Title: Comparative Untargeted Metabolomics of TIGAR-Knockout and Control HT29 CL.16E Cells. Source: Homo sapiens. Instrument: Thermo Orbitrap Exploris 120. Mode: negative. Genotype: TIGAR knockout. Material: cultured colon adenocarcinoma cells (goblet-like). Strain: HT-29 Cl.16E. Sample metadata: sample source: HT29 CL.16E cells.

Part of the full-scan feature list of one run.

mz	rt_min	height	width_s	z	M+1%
115.0037	5.47	1.7e6	4	-	-
246.9681	5.47	6.8e5	4	-	-
732.0475	5.47	5.6e5	2	-	-
145.0619	5.47	4.9e5	6	-	-
215.0455	5.48	8.2e5	1	-	-
391.0211	5.48	8.2e5	3	-	-
855.1960	5.48	7.4e5	1	-	-
136.9645	5.48	7.1e5	4	-	-
275.0885	5.48	6.5e5	3	-	-
165.0193	5.48	5.8e5	5	-	-
662.1224	5.48	5.3e5	2	-	-
204.0149	5.48	5.3e5	3	-	-
171.0064	5.48	5.1e5	3	-	-
429.1041	5.48	6.2e6	2	1	10
140.0118	5.48	4.2e6	2	-	-
132.0302	5.48	3.2e6	3	-	-
236.0305	5.48	2.8e6	3	1	5
338.0665	5.48	2.8e6	3	1	10
152.9958	5.48	2.6e6	2	-	-
304.0371	5.48	1.7e6	2	2	31
313.9739	5.48	1.5e6	2	-	-
859.2160	5.48	7.8e5	1	-	-
512.5736	5.48	7.4e5	4	2	40
228.0643	5.48	7.4e5	2	-	-
224.0677	5.48	5.2e5	3	-	-
515.1036	5.48	5.0e5	2	-	-
367.0785	5.48	4.9e5	2	-	-
304.0609	5.49	5.5e6	3	1	11
104.0353	5.49	5.2e6	2	1	4
290.0994	5.49	4.2e6	2	1	10
133.0143	5.49	4.0e6	1	1	5
164.9550	5.49	2.4e6	2	-	-
451.0860	5.49	1.9e6	2	1	20
519.1166	5.49	1.1e6	2	-	-
252.0626	5.49	6.4e5	2	-	-
550.1839	5.49	6.3e5	2	-	-
116.9286	5.49	6.1e5	3	-	-
228.9575	5.49	6.0e5	4	-	-
112.9611	5.49	1.9e6	2	-	-
302.0453	5.49	1.1e6	4	-	-
154.9474	5.49	8.0e5	5	-	-
331.0719	5.49	7.7e5	3	-	-
563.1235	5.49	7.5e5	4	-	-
243.0622	5.49	6.9e5	2	-	-
195.0510	5.49	5.7e5	3	-	-
318.0943	5.50	8.9e5	2	-	-
146.0459	5.50	7.0e5	2	-	-
195.9059	5.50	5.5e5	3	-	-
133.0143	5.50	3.5e6	1	-	-
194.9058	5.50	3.5e6	2	-	-
506.0234	5.50	7.8e5	2	-	-
580.1026	5.50	7.2e5	2	1	20
232.9524	5.50	5.5e5	3	-	-
214.9419	5.50	5.2e5	4	-	-
378.1084	5.50	5.1e5	2	-	-
164.9549	5.51	2.5e6	1	-	-
174.9469	5.51	2.4e6	1	-	-
273.0381	5.51	1.5e6	2	1	10
312.0256	5.51	8.9e5	2	-	-
341.1083	5.51	8.8e5	2	-	-
553.0552	5.51	7.5e5	3	-	-
334.0075	5.51	7.0e5	2	-	-
199.0013	5.51	6.6e5	5	-	-
172.9579	5.51	6.4e5	6	-	-
272.8832	5.51	6.4e5	2	-	-
168.9908	5.51	2.0e6	5	-	-
211.0013	5.51	1.9e6	3	-	-
438.0206	5.51	6.2e5	2	-	-
312.9497	5.51	5.3e5	2	-	-
274.8722	5.51	5.1e5	2	-	-
214.9962	5.51	5.0e5	2	-	-
112.9611	5.51	2.0e6	8	-	-
577.0114	5.52	2.6e6	2	1	19
606.0743	5.52	2.4e6	2	1	22
158.9253	5.52	1.0e6	1	-	-
563.0783	5.52	5.3e5	2	-	-
353.0291	5.52	5.1e5	4	-	-
460.9653	5.52	4.8e5	2	-	-
119.0170	5.52	6.3e6	1	-	-
229.0119	5.52	5.3e6	3	1	6
164.9549	5.52	2.5e6	1	-	-
138.9802	5.52	1.2e6	4	-	-
117.0194	5.52	1.0e6	3	-	-
432.9841	5.52	6.8e5	2	-	-
439.0853	5.52	5.0e5	2	-	-
154.9751	5.53	2.2e6	4	-	-
388.9440	5.53	2.2e6	3	1	7
326.9888	5.53	1.0e6	3	-	-
667.1255	5.53	6.1e5	2	-	-
403.5551	5.53	5.5e5	2	2	31
431.0357	5.53	6.4e5	2	-	-
253.0466	5.54	2.1e6	4	1	14
178.8843	5.54	1.3e6	4	-	-
338.0487	5.54	1.3e6	2	1	16
303.0294	5.54	8.1e5	3	-	-
401.0152	5.54	7.8e5	2	-	-
415.9897	5.54	7.6e5	2	-	-
632.0948	5.54	7.0e5	2	1	25
730.0720	5.54	4.8e5	2	-	-
112.0516	5.54	4.0e6	1	-	-
305.5508	5.54	2.0e6	3	2	19
272.0888	5.54	1.8e6	3	1	10
295.5476	5.54	1.0e6	3	-	-
197.8950	5.54	9.8e5	3	1	16
337.0171	5.54	8.0e5	3	-	-
708.0899	5.55	8.1e5	3	1	32
194.9004	5.55	5.8e5	3	-	-
119.0170	5.55	5.6e6	4	-	-
127.0513	5.55	8.9e5	3	-	-
261.0729	5.55	8.8e5	3	-	-
588.0750	5.56	5.9e6	2	1	17
74.0247	5.56	2.6e6	2	-	-
158.9159	5.56	1.9e6	2	-	-
553.0916	5.56	1.5e6	2	1	23
393.1080	5.56	9.9e5	4	1	15
293.5339	5.56	7.6e5	2	-	-
178.9222	5.56	6.7e5	2	-	-
505.9789	5.56	3.1e6	3	1	12
308.0055	5.56	1.1e6	5	-	-
252.4859	5.56	5.8e5	4	-	-
611.1438	5.56	5.0e5	6	-	-
102.0560	5.56	5.4e6	1	-	-
300.0491	5.56	7.0e5	3	-	-
184.9856	5.57	3.4e6	2	-	-
610.7997	5.57	9.6e5	7	-	-
797.1138	5.57	5.6e5	2	-	-
198.9179	5.57	2.4e6	3	-	-
581.1342	5.57	1.8e6	3	1	21
146.0459	5.57	1.5e6	1	-	-
166.9750	5.57	1.3e6	1	-	-
118.9516	5.57	1.1e6	1	-	-
136.9622	5.57	9.2e5	1	-	-
446.9497	5.57	9.1e5	2	-	-
124.0074	5.57	6.5e5	2	-	-
252.9426	5.57	5.3e5	3	-	-
232.9024	5.58	7.1e5	6	-	-
405.9819	5.58	6.8e5	3	-	-
254.9004	5.58	9.1e5	3	-	-
136.9646	5.58	7.0e5	3	-	-
310.9576	5.59	2.5e6	2	-	-
390.8998	5.59	1.8e6	6	-	-
252.9520	5.59	1.3e6	3	-	-
412.8693	5.59	8.2e5	6	-	-
84.4536	5.59	7.9e5	1	-	-
398.0528	5.59	6.4e5	3	-	-
236.9027	5.59	5.5e6	6	-	-
247.0572	5.59	6.9e5	2	-	-
84.0455	5.59	5.3e5	2	-	-
322.9576	5.59	5.1e5	2	-	-
112.0517	5.60	3.5e6	4	-	-
166.9751	5.60	2.8e6	2	-	-
577.0115	5.60	1.6e6	2	1	22
98.9738	5.60	1.4e6	4	-	-
121.0407	5.60	1.2e6	1	-	-
73.5672	5.60	1.0e6	1	-	-
229.0466	5.60	9.1e5	2	-	-
103.0594	5.60	7.4e5	3	-	-
210.9918	5.60	6.0e5	2	-	-
80.9633	5.60	6.0e5	7	-	-
174.9469	5.60	4.8e6	6	-	-
198.9833	5.60	1.3e6	9	-	-
782.0611	5.60	1.2e6	3	1	16
434.8639	5.60	7.1e5	1	-	-
84.4537	5.61	2.8e6	2	-	-
956.0320	5.61	2.2e6	3	1	23
73.5673	5.61	1.4e6	2	-	-
95.3401	5.61	7.4e5	2	-	-
406.5423	5.61	7.0e5	3	-	-
84.5652	5.61	5.1e5	2	-	-
121.0407	5.61	2.1e6	1	1	9
183.9675	5.61	1.7e6	27	-	-
638.0307	5.61	1.6e6	3	1	24
488.8771	5.62	7.5e5	5	-	-
334.8797	5.62	3.7e6	8	1	6
202.0788	5.62	3.6e6	6	-	-
196.9761	5.62	1.8e6	2	-	-
356.9987	5.62	1.2e6	2	-	-
203.0866	5.62	1.2e6	8	-	-
978.0144	5.62	9.1e5	3	-	-
510.8590	5.62	8.6e5	4	-	-
118.9516	5.62	7.8e5	2	-	-
296.8949	5.62	7.6e5	2	-	-
154.9751	5.63	5.6e6	2	-	-
236.9027	5.63	5.2e6	3	-	-
198.9179	5.63	4.5e6	2	-	-
412.8818	5.63	4.1e6	5	-	-
254.9133	5.63	3.8e6	9	-	-
606.0743	5.63	3.1e6	1	-	-
198.0327	5.63	2.6e6	15	-	-
880.0380	5.63	1.1e6	3	-	-
532.8410	5.63	1.1e6	1	-	-
330.8794	5.63	1.1e6	6	-	-
434.8638	5.63	1.1e6	1	-	-
178.9402	5.63	9.7e5	7	-	-
196.9508	5.63	8.9e5	3	-	-
428.8557	5.63	7.6e5	6	-	-
293.9898	5.63	4.8e5	2	-	-
191.0197	5.63	2.5e6	2	-	-
609.1291	5.63	1.5e6	3	1	19
173.0091	5.63	7.7e5	2	-	-
512.8227	5.64	5.1e6	6	-	-
278.9497	5.64	3.1e6	6	-	-
88.0404	5.64	2.6e6	3	-	-
164.9549	5.64	2.5e6	3	-	-
316.8691	5.64	5.8e5	6	-	-
196.8949	5.64	6.1e6	2	-	-
184.9856	5.64	2.5e6	2	-	-
296.8695	5.64	9.0e5	9	-	-
394.8459	5.64	7.2e5	6	-	-
533.0361	5.65	1.1e6	2	-	-
174.9469	5.65	4.7e6	4	-	-
435.0589	5.65	3.7e6	2	1	11
648.0031	5.65	2.7e6	2	1	8
152.9957	5.65	1.0e6	1	-	-
272.0888	5.65	4.1e6	4	1	11
474.0310	5.65	1.5e6	3	-	-
572.0083	5.65	1.5e6	2	-	-
669.9856	5.65	9.2e5	1	-	-
457.0408	5.65	8.4e5	2	-	-
168.0431	5.65	7.0e5	1	-	-
359.0636	5.65	5.5e5	3	-	-
767.9622	5.65	5.4e5	1	-	-
1003.0822	5.66	5.9e5	2	-	-
888.1156	5.66	5.8e5	1	-	-
692.1619	5.66	2.8e6	2	1	23
905.1057	5.66	1.7e6	2	1	23
320.0559	5.66	9.3e5	4	-	-
790.1389	5.66	8.4e5	2	1	23
709.1521	5.67	5.2e6	2	1	19
152.9958	5.67	4.0e6	2	-	-
807.1291	5.67	2.9e6	2	1	22
594.1851	5.67	1.9e6	2	1	16
432.0494	5.67	1.1e6	2	-	-
289.0331	5.67	7.0e5	5	-	-
213.0170	5.67	5.9e5	2	-	-
512.0159	5.67	5.8e5	3	-	-
338.0801	5.67	5.6e5	2	-	-
352.0829	5.67	5.4e5	2	-	-
254.0783	5.67	4.9e5	3	-	-
226.0486	5.67	4.3e6	3	1	6
164.9549	5.67	2.4e6	2	-	-
513.1984	5.67	2.2e6	2	1	14
112.9611	5.67	1.9e6	3	-	-
868.2781	5.67	1.8e6	2	1	31
302.1011	5.67	1.5e6	2	1	15
442.1246	5.67	1.1e6	2	1	13
181.0272	5.67	1.1e6	2	-	-
966.2546	5.67	1.1e6	2	1	38
292.0723	5.67	8.1e5	3	-	-
780.2254	5.67	6.8e5	2	-	-
832.3020	5.67	6.5e5	2	1	40
575.1988	5.67	6.4e5	2	-	-
546.1129	5.67	5.7e5	2	-	-
119.0170	5.68	5.9e6	5	-	-
417.5609	5.68	9.2e5	2	-	-
175.0248	5.68	8.8e5	2	-	-
633.1576	5.68	6.5e5	2	-	-
934.1067	5.68	6.1e5	2	-	-
731.1341	5.68	5.9e5	2	-	-
425.1455	5.68	5.1e6	2	1	15
836.1297	5.68	3.7e6	2	1	29
112.0517	5.68	3.6e6	16	-	-
113.0244	5.68	1.7e6	2	-	-
445.0528	5.68	9.9e5	2	1	13
682.2485	5.68	7.1e5	2	1	30
839.2206	5.68	6.6e5	2	1	44
225.0517	5.68	5.1e5	3	-	-
243.0623	5.68	4.9e5	3	-	-
858.1114	5.68	4.8e5	2	-	-
290.5555	5.69	2.1e6	2	2	22
601.0092	5.69	1.9e6	2	1	15
323.0286	5.69	1.5e6	2	-	-
698.9862	5.69	9.2e5	2	-	-
338.0487	5.69	5.7e5	3	-	-
144.9674	5.69	5.1e5	11	-	-
76.9700	5.69	5.8e6	1	-	-
88.0404	5.69	2.2e6	9	1	7
74.0247	5.69	1.4e6	11	-	-
266.0201	5.69	9.7e5	4	-	-
192.9883	5.69	8.7e5	3	-	-
523.1229	5.69	5.4e5	2	-	-
352.0927	5.70	6.6e5	2	-	-
164.9550	5.70	2.3e6	2	1	5
307.1148	5.71	1.0e6	5	1	15
174.9469	5.71	2.7e6	4	-	-
158.9253	5.71	1.5e6	1	-	-
319.0437	5.71	1.0e6	5	1	17
320.0624	5.72	6.2e6	3	1	14
240.0514	5.72	2.2e6	3	1	16
394.9782	5.72	2.0e6	2	1	10
116.0717	5.72	6.6e5	3	-	-
476.0445	5.72	6.3e5	3	1	18
133.0143	5.72	1.3e6	3	-	-
523.9990	5.72	7.8e5	4	-	-
346.0552	5.72	7.7e5	3	-	-
418.0295	5.72	7.3e5	3	-	-
198.0327	5.73	2.0e6	6	-	-
178.8843	5.73	1.2e6	2	-	-
146.0459	5.73	8.1e5	2	-	-
118.9516	5.73	7.1e5	7	-	-
337.0349	5.73	5.4e5	6	-	-
606.0745	5.73	2.4e6	2	1	17
356.9987	5.73	1.2e6	3	-	-
466.0020	5.73	6.7e5	3	1	17
353.0291	5.73	6.0e5	8	-	-
565.0479	5.73	5.8e5	2	-	-
288.0020	5.73	4.8e5	4	-	-
184.9856	5.74	2.3e6	2	1	4
448.0038	5.74	5.8e5	2	-	-
154.9751	5.74	3.6e6	3	-	-
178.8843	5.74	1.4e6	3	-	-
306.0402	5.74	1.4e6	14	-	-
314.9055	5.74	1.3e6	7	-	-
191.0197	5.74	2.3e6	1	-	-
414.8456	5.74	9.7e5	7	-	-
184.9856	5.75	2.2e6	3	1	4
198.0327	5.75	1.5e6	5	-	-
198.9179	5.76	1.1e6	9	-	-
114.0561	5.76	9.0e5	2	-	-
563.1238	5.76	5.3e5	5	-	-
512.8228	5.77	5.7e5	5	-	-
76.9700	5.77	6.0e6	5	-	-
352.9674	5.77	2.1e6	4	1	8
258.0385	5.77	8.8e5	4	-	-
292.9470	5.77	7.0e5	3	-	-
558.0169	5.77	5.9e5	4	-	-
576.0275	5.78	1.0e6	4	1	15
233.9575	5.78	8.3e5	5	-	-
594.0381	5.78	5.9e5	4	-	-
174.9884	5.78	5.2e5	2	-	-
422.0871	5.78	3.3e6	2	1	14
394.8460	5.78	7.3e5	11	-	-
114.0561	5.79	9.1e5	7	-	-
112.9611	5.79	1.7e6	1	-	-
158.9253	5.79	1.4e6	1	-	-
272.8832	5.79	5.1e5	4	-	-
236.9027	5.80	6.2e6	5	-	-
76.9700	5.80	6.2e6	1	-	-
581.1342	5.80	1.8e6	5	1	23
174.9469	5.80	5.5e6	4	-	-
194.9058	5.80	2.7e6	10	-	-
178.8843	5.80	1.4e6	5	-	-
197.8950	5.80	9.7e5	10	-	-
374.8463	5.80	6.1e5	14	-	-
199.0012	5.80	4.9e5	1	-	-
609.0816	5.81	3.6e6	10	1	22
314.8802	5.81	2.1e6	13	-	-
226.9963	5.81	1.4e6	4	-	-
242.9912	5.81	5.9e5	5	-	-
154.0275	5.81	2.4e6	3	-	-
214.9419	5.81	1.1e6	13	-	-
234.9137	5.82	3.5e6	11	-	-
135.9451	5.82	1.3e6	4	-	-
136.9646	5.82	1.0e6	9	-	-
352.9941	5.82	1.0e6	3	-	-
232.9524	5.82	8.6e5	12	-	-
534.5686	5.82	8.4e5	4	2	54
535.0473	5.82	6.1e5	2	-	-
402.0374	5.82	5.2e5	4	-	-
158.9254	5.82	3.0e6	4	-	-
606.0744	5.82	2.6e6	3	1	23
184.9856	5.82	2.3e6	3	-	-
300.9787	5.82	1.4e6	2	-	-
313.0443	5.82	1.4e6	4	-	-
278.9497	5.82	1.3e6	4	-	-
257.0069	5.82	1.0e6	4	-	-
212.9806	5.82	9.9e5	3	-	-
229.0119	5.82	9.1e5	4	-	-
325.1844	5.82	7.9e5	5	1	19
358.9471	5.82	6.3e5	3	-	-
388.9441	5.82	6.3e5	4	-	-
115.0037	5.82	6.0e5	6	-	-
235.9133	5.82	5.1e5	8	-	-
214.9963	5.82	4.9e5	3	-	-
180.0595	5.83	5.3e6	3	1	3
277.0330	5.83	3.9e6	2	1	10
202.0788	5.83	3.0e6	5	-	-
87.0087	5.83	2.3e6	2	-	-
519.0521	5.83	2.0e6	2	-	-
199.0013	5.83	1.9e6	2	-	-
112.9611	5.83	1.7e6	5	-	-
278.9814	5.83	1.7e6	3	1	16
416.9656	5.83	1.5e6	2	-	-
222.0619	5.83	1.5e6	2	-	-
117.0194	5.83	1.1e6	3	-	-
221.0123	5.83	9.9e5	3	-	-
219.0486	5.83	8.8e5	3	-	-
542.9281	5.83	8.7e5	2	-	-
201.0380	5.83	8.4e5	2	-	-
252.9243	5.83	8.0e5	12	-	-
378.9808	5.83	8.0e5	3	-	-
380.9445	5.83	6.2e5	2	-	-
111.0088	5.83	5.3e6	1	-	-
290.9677	5.83	3.8e6	4	1	6
480.9720	5.83	1.7e6	2	1	17
299.0150	5.83	1.7e6	3	-	-
168.9909	5.83	1.5e6	3	-	-
398.9551	5.83	1.4e6	2	-	-
183.9675	5.83	1.3e6	1	-	-
359.1189	5.83	1.3e6	2	-	-
